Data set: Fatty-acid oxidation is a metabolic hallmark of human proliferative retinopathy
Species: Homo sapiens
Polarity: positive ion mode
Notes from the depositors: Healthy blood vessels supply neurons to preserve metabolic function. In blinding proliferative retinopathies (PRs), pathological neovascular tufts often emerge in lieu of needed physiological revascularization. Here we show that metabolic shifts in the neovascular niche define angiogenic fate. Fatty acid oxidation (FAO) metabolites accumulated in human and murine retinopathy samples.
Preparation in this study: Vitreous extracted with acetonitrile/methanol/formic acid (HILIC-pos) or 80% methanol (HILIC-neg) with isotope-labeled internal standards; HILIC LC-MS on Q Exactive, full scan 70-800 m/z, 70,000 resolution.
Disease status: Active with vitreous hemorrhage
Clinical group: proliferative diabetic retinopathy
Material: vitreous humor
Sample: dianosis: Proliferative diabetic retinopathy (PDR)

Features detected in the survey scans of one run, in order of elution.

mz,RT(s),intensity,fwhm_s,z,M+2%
149.023,449,5.9e5,8,-,-
171.149,449,1.8e6,6,-,-
501.987,449,5.1e5,6,1,-
230.038,449,4.6e5,5,-,-
434.000,449,4.1e5,5,1,-
569.975,449,2.3e5,5,-,-
366.012,449,2.2e5,5,-,-
773.937,449,1.1e5,5,-,-
301.111,450,1.4e6,4,1,-
163.053,450,7.6e5,5,1,-
437.086,450,3.6e5,4,1,-
573.061,450,3.5e5,4,1,-
644.134,450,3.2e5,3,1,-
505.073,450,3.2e5,4,1,-
641.048,450,1.5e5,4,-,-
178.024,450,1.4e5,7,-,-
637.962,450,1.2e5,6,-,-
705.949,450,1.0e5,6,-,-
440.172,450,8.1e5,3,1,-
286.201,450,6.9e5,4,1,-
576.147,450,3.1e5,3,1,-
508.160,450,3.0e5,3,1,-
652.185,450,2.3e5,4,1,-
584.197,450,2.1e5,4,1,-
715.208,450,1.9e5,3,1,-
513.124,450,1.9e5,5,-,-
647.220,450,1.7e5,3,-,-
655.270,450,1.7e5,3,1,-
438.627,450,1.2e5,6,2,-
712.122,450,1.2e5,3,-,-
587.283,450,1.1e5,3,-,-
579.233,450,1.0e5,3,-,-
90.977,451,1.5e6,8,-,-
309.161,451,7.7e5,4,1,-
448.222,451,6.4e5,3,1,-
516.210,451,2.6e5,4,1,-
228.196,451,1.9e5,13,-,-
723.258,451,1.7e5,3,1,-
169.094,451,1.1e5,5,-,-
731.308,451,1.1e5,3,-,-
